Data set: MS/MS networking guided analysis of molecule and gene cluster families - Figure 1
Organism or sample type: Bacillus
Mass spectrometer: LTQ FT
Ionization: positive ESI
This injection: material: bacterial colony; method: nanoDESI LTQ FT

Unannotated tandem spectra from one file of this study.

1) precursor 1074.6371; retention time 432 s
723.469 34
724.466 57
725.466 29
830.672 39
831.593 100
832.533 50
962.612 36
963.606 24
1003.697 18
1047.617 18

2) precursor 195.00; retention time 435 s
120.111 25
124.134 13
125.055 23
132.090 30
150.054 25
154.041 13
167.199 100
176.230 32
177.154 62
178.203 63

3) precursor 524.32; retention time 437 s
162.129 19
180.118 100
181.194 59
327.403 17
345.282 34
403.272 15
409.245 15
505.245 72
506.290 80
507.287 31

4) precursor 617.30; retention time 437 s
488.425 13
496.169 13
501.374 27
503.273 20
512.231 16
557.124 15
572.468 18
598.291 100
599.308 58
607.133 33

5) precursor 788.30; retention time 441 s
445.277 16
527.266 20
587.442 19
672.322 21
673.492 21
743.438 20
744.436 25
769.351 70
770.408 100
771.466 64

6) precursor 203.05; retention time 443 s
83.114 7
112.122 25
115.076 8
132.156 40
142.112 100
143.038 26
157.113 30
158.169 43
172.191 8
185.153 50

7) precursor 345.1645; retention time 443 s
147.192 19
175.135 28
213.161 16
228.187 20
245.197 18
255.149 11
310.202 14
326.179 51
327.197 100
328.261 31

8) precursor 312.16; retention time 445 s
180.125 13
266.210 6
267.286 9
268.267 9
275.225 7
276.256 6
293.171 100
294.141 42
295.201 8
302.367 7

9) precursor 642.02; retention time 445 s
494.412 15
512.170 22
526.141 31
528.353 36
597.408 16
622.719 18
623.417 100
624.328 60
625.451 16
632.200 28

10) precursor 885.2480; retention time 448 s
543.192 35
544.137 55
631.479 28
645.416 56
772.426 25
843.499 19
867.589 71
868.440 98
869.420 100
870.383 41

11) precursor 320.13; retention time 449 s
204.223 86
229.136 36
260.221 13
261.153 41
273.033 9
274.242 15
283.091 9
301.236 100
302.177 63
303.261 42

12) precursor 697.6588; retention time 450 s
527.214 100
528.326 22
567.371 15
568.370 21
652.358 16
653.428 15
661.385 15
678.331 64
679.385 70
680.360 39

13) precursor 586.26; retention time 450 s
407.376 6
424.237 100
466.272 7
470.315 6
527.292 7
541.321 8
549.338 8
567.429 27
568.338 20
569.307 6

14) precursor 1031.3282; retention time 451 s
527.284 49
528.313 70
694.606 44
695.607 35
709.501 55
801.833 38
802.492 100
803.431 40
933.641 49
1014.568 71

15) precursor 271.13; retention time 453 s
165.208 7
182.075 100
200.122 65
207.123 6
211.200 34
212.196 6
225.209 8
252.203 9
253.196 41
254.163 10

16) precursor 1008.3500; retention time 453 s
325.016 60
486.541 24
667.367 14
671.428 15
685.600 21
893.434 17
988.354 23
989.381 53
990.410 100
991.419 42

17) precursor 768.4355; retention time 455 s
652.384 21
653.370 22
654.437 18
723.235 27
724.365 26
732.352 20
749.382 86
750.335 100
751.431 46
759.230 17

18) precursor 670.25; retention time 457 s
347.162 24
498.529 20
509.307 91
538.334 19
539.241 19
554.340 20
556.398 23
651.288 80
652.377 100
653.351 50

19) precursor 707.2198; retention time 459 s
365.194 100
366.195 96
367.206 10
689.600 5
690.510 9
691.398 10
692.349 6

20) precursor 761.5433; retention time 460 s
419.169 20
614.406 18
645.677 18
646.549 17
716.382 17
717.395 26
742.345 82
743.347 100
744.360 59
751.629 25

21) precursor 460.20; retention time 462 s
244.199 19
346.238 21
360.271 18
402.413 21
424.372 18
430.259 22
441.290 100
442.184 66
443.316 43
450.075 34

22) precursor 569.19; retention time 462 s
407.375 22
439.400 23
440.278 20
453.236 34
455.224 41
509.148 32
550.299 100
551.232 93
552.358 57
553.296 24

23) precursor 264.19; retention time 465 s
122.058 38
150.129 19
166.011 35
217.041 45
219.246 39
237.245 20
245.177 69
246.203 100
247.173 51
255.249 22

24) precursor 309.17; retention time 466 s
263.259 5
264.219 15
272.193 13
273.219 29
290.115 26
291.174 100
292.293 8

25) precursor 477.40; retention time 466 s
226.161 9
316.210 11
347.185 8
361.323 7
387.292 100
405.332 13
440.302 7
458.241 48
459.199 46
460.265 8

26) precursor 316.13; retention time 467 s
129.054 13
130.164 13
147.178 12
196.189 13
203.233 12
226.200 16
280.210 12
297.211 61
298.218 100
299.190 15

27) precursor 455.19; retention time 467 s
308.305 20
326.148 25
337.278 16
341.207 26
410.411 20
436.285 100
437.297 77
438.274 15
445.076 41
445.927 23

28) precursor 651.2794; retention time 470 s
488.119 16
521.320 17
522.320 30
535.294 23
537.346 20
551.415 23
606.414 19
632.362 100
633.318 61
634.358 28

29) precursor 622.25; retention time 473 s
504.212 25
508.288 23
509.220 22
577.303 21
578.339 20
585.212 22
603.300 100
604.366 69
605.350 37
612.028 21

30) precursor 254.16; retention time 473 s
194.205 100
220.133 6
235.121 5
236.274 11
237.221 54

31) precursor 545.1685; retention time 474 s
204.118 16
366.340 16
400.256 16
433.274 16
502.283 16
511.318 20
528.331 100
529.352 91
530.338 26
537.076 27

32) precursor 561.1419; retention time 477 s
415.434 17
447.349 18
472.895 15
518.371 18
527.281 12
532.489 15
544.247 100
545.245 46
546.301 25
553.055 37

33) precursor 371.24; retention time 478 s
118.135 21
240.150 11
241.260 15
250.192 99
251.169 13
254.294 100
281.297 12
352.239 43
353.226 56
354.213 25

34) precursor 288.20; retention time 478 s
156.184 16
157.195 11
175.164 58
227.263 16
228.222 12
229.200 19
253.273 15
269.204 24
270.240 36
271.244 100

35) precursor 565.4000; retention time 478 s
435.350 30
449.196 30
451.283 26
504.277 26
506.344 22
522.391 37
546.232 60
547.222 74
548.215 100
549.374 33

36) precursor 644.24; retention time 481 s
496.301 21
514.378 25
515.338 22
528.296 65
530.244 24
598.879 18
599.667 23
625.355 100
626.408 70
627.355 33

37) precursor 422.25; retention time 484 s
241.158 6
260.166 9
304.219 18
338.271 43
368.375 20
386.252 34
403.421 29
404.308 100
405.274 12
413.497 8

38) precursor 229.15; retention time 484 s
70.076 19
114.143 5
116.091 100
169.124 12
183.183 10
184.122 5
210.228 7
211.187 59
212.245 12

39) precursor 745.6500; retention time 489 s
403.207 36
517.387 23
527.329 33
701.362 20
702.309 22
710.576 20
726.413 61
727.540 100
728.388 94
729.464 27

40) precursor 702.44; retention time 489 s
527.327 13
571.614 15
582.376 13
586.537 29
588.427 15
657.289 30
665.490 15
683.428 100
684.497 54
685.421 41

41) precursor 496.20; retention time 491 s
367.209 12
381.262 18
382.184 15
383.189 19
452.379 15
460.270 14
477.242 99
478.228 100
479.325 22
486.515 27

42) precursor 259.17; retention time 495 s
129.118 49
140.167 14
144.146 13
199.130 15
213.157 17
222.193 47
223.243 24
240.213 81
241.178 100
242.243 14

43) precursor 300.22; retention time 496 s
186.154 24
208.123 24
209.053 37
211.083 68
226.128 79
227.170 35
271.160 53
281.153 76
282.165 77
283.135 100

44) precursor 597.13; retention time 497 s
467.314 27
468.240 35
481.326 22
483.318 20
552.347 29
566.332 19
578.283 100
579.297 62
580.315 19
587.043 21

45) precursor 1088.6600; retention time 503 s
723.401 65
724.549 25
772.575 23
844.501 100
845.472 51
975.757 28
976.602 20
1016.665 22
1070.652 66
1071.623 24

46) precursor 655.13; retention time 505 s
492.221 12
526.428 17
539.316 24
540.250 13
541.505 13
610.406 24
636.304 100
637.336 65
638.454 20
645.124 20

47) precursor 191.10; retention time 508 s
129.136 7
131.137 5
144.114 8
147.169 5
155.187 6
172.145 28
173.181 100

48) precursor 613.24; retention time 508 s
368.266 11
384.137 17
483.267 17
484.251 19
497.348 20
499.229 24
568.224 16
594.359 100
595.411 51
596.423 20

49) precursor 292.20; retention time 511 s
118.126 100
159.083 10
176.204 13
246.308 14
247.243 16
255.266 10
273.210 67
274.215 45
275.233 85
276.256 9

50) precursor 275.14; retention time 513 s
100.117 17
129.156 12
147.006 17
157.169 17
175.128 81
215.173 27
239.169 14
256.199 84
257.204 100
258.253 18

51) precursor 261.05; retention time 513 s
84.104 23
129.127 100
147.144 30
148.144 39
172.131 6
215.222 5
226.215 7
242.242 46
243.211 99
244.201 43

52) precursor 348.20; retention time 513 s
129.124 24
185.117 90
227.210 19
232.166 16
303.239 19
304.284 15
312.360 14
329.222 100
330.209 95
339.301 17

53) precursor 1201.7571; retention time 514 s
697.364 46
917.411 37
1022.410 83
1040.743 34
1062.170 41
1142.572 98
1166.361 34
1182.443 84
1183.609 100
1184.673 90

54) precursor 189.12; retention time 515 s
86.070 11
126.159 49
129.039 100
143.143 43
146.130 19
170.062 10
171.130 42
172.118 87

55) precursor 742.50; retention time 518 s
497.402 26
498.336 18
595.414 26
614.527 17
627.576 19
698.444 19
723.355 40
724.351 100
725.394 50
726.345 20

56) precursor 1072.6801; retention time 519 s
463.369 34
594.411 28
707.517 80
756.553 23
828.519 100
829.620 34
959.613 45
960.735 20
1000.693 24
1054.606 27

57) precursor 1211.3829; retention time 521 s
943.930 43
1077.805 38
1085.275 46
1114.967 73
1168.233 38
1176.725 41
1193.792 76
1194.759 100
1195.624 42
1196.853 76

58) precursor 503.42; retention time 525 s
371.201 27
372.271 17
389.281 21
406.260 45
468.351 19
484.219 55
485.289 92
486.257 100
487.246 22
493.521 21

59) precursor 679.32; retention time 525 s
507.257 24
527.254 31
532.375 21
565.236 21
578.363 20
643.353 24
660.365 100
661.388 95
662.407 31
669.154 27

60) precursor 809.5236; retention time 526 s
680.324 23
689.365 44
693.435 19
694.445 22
764.443 21
765.407 17
772.419 19
790.439 94
791.412 100
792.398 39

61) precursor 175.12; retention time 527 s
112.146 26
114.120 15
116.091 57
129.055 17
130.172 56
132.066 4
156.057 7
157.101 100
158.127 92

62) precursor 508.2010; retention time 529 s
311.336 15
328.375 18
347.240 100
379.219 13
387.267 13
471.241 15
489.299 51
490.279 41
491.374 19
499.126 20

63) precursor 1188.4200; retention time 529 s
691.357 35
1008.614 95
1042.224 43
1144.441 48
1145.723 39
1169.438 77
1170.436 100
1171.371 79
1173.074 52
1186.680 68

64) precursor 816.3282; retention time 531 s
653.295 18
671.278 19
695.357 18
700.418 27
701.424 22
771.409 17
772.313 31
797.439 100
798.422 95
799.402 33

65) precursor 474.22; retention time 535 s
245.160 27
246.280 15
327.287 15
345.311 21
360.289 15
438.325 18
455.284 87
456.243 100
457.277 33
464.546 34

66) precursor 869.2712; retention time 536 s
527.280 65
528.297 100
529.361 8
754.426 5
755.479 5
756.481 6
851.678 7
852.551 16
853.470 16
854.327 9

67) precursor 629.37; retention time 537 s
499.314 19
500.400 21
509.246 20
513.401 50
514.252 29
569.235 30
584.343 26
610.371 100
611.442 71
612.365 49

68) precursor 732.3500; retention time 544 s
389.340 23
602.047 20
604.334 20
618.503 24
671.287 30
687.244 21
689.209 20
713.429 34
714.450 69
715.397 100

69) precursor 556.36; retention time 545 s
424.289 16
426.314 18
440.383 23
442.261 16
511.279 20
520.364 14
537.306 100
538.327 75
539.297 37
546.193 25

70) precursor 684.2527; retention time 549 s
407.250 19
424.272 100
441.442 22
456.304 15
554.308 14
555.354 13
570.359 14
667.342 60
668.406 89
669.383 40

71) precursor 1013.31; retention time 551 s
509.287 23
671.234 50
689.287 39
833.278 57
834.417 14
851.281 100
852.398 23
953.332 92
954.382 21
995.423 12

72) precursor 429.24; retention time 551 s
244.225 14
328.209 13
330.282 12
385.279 53
386.385 15
410.229 100
411.234 80
412.237 33
419.214 19
419.994 23

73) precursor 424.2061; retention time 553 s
232.186 21
250.194 85
371.215 9
389.222 4
390.241 7
406.255 32
407.223 100
408.259 7

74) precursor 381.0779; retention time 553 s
202.179 26
210.149 16
219.133 16
244.226 14
345.271 20
362.268 72
363.251 100
364.325 30
371.158 25
372.318 35

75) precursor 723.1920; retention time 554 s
380.658 27
381.280 100
527.283 13
594.345 13
678.286 12
679.300 16
704.354 48
705.384 61
706.341 28
707.290 14

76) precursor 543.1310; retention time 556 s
301.230 17
381.184 28
409.350 21
427.267 19
428.260 18
444.149 33
506.232 20
524.260 55
525.262 100
526.368 42

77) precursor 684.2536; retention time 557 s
341.106 25
457.491 25
504.346 22
527.274 28
554.356 22
569.250 30
664.660 49
665.489 91
666.338 100
667.342 80

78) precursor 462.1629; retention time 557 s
345.257 4
372.213 14
373.291 4
427.399 5
443.221 18
444.165 28
445.215 100
446.217 14
452.453 5
453.474 4

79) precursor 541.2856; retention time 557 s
412.302 18
425.305 15
427.202 18
444.340 16
496.412 16
522.322 59
523.317 100
524.338 46
531.148 19
532.211 17

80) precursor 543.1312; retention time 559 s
365.242 33
383.283 15
431.311 15
508.331 14
509.296 14
526.265 73
527.356 81
528.314 100
535.166 14
536.053 17

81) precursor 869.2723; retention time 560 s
526.017 5
527.201 100
706.112 12
807.322 5
808.328 21
809.322 5
840.858 5
850.381 8
851.478 17
852.444 11

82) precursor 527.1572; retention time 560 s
305.186 6
347.149 88
348.305 11
365.140 100
366.150 13
407.164 5
467.240 55
468.250 10
509.226 25
510.280 6

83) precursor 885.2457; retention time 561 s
542.113 20
543.219 100
691.198 14
755.297 12
840.520 11
841.471 11
865.423 24
866.374 59
867.404 55
868.407 25

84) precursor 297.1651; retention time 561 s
136.182 19
164.183 32
208.179 56
226.164 69
237.085 62
251.144 23
252.249 21
278.156 83
279.161 100
280.275 28

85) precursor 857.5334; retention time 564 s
383.250 34
468.414 24
482.454 21
496.290 46
595.494 62
625.373 26
724.533 100
838.439 49
839.411 75
840.399 33

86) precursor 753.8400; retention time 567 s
429.078 21
555.030 27
624.344 28
625.321 19
639.385 24
709.415 31
734.316 55
735.325 100
736.284 79
737.342 23

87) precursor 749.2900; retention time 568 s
406.250 18
424.308 36
504.362 19
633.352 23
704.456 23
705.446 22
730.344 100
731.406 96
732.315 28
738.957 20

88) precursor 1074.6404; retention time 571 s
479.192 15
723.459 61
724.493 19
758.503 12
830.446 100
831.483 32
961.599 27
962.568 15
1046.732 14
1056.618 12

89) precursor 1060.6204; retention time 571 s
707.520 32
708.568 51
709.534 27
723.444 54
814.550 26
815.559 66
816.539 100
817.503 31
946.660 31
947.564 38

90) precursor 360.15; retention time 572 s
147.134 18
175.190 15
240.295 16
244.308 17
246.248 24
299.076 18
324.309 22
341.157 100
342.230 85
343.237 29

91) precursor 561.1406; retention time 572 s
398.422 47
429.420 24
431.348 18
432.233 18
447.243 24
498.332 23
524.260 22
542.281 100
543.329 55
544.382 28

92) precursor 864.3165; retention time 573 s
359.320 28
633.357 28
634.362 23
748.390 28
820.337 24
828.419 34
844.580 31
845.391 89
846.396 100
847.387 77

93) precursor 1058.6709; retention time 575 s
391.337 13
463.365 34
594.493 24
707.507 82
742.590 21
814.547 100
815.535 16
945.602 47
986.699 22
1040.659 16

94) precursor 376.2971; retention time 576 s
129.170 17
243.177 18
244.155 17
260.166 25
262.198 16
339.248 19
345.235 19
357.236 100
358.328 52
359.305 35

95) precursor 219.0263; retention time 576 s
129.079 15
148.163 43
172.079 5
173.096 19
174.966 31
176.184 5
182.165 6
184.219 10
200.060 80
201.106 100

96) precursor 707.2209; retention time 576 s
525.093 29
543.304 57
589.381 24
590.427 19
645.307 32
685.294 46
686.341 85
687.359 100
688.333 30
694.933 23

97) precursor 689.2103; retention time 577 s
347.170 39
365.163 23
509.231 100
510.365 18
527.217 78
528.224 15
629.303 55
630.349 17
671.321 21
672.352 10

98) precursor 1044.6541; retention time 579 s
463.358 50
594.500 37
693.500 27
707.495 88
728.526 26
800.470 100
801.527 33
814.510 30
931.586 52
972.656 26

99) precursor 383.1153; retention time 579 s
180.219 4
202.107 32
203.170 100
250.054 6
269.161 5
364.236 12
365.229 11
366.218 41
367.325 5
374.270 5

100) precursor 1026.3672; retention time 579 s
672.567 18
685.457 19
686.486 48
687.506 41
893.563 22
911.641 22
1006.766 100
1007.644 78
1008.500 63
1009.395 54
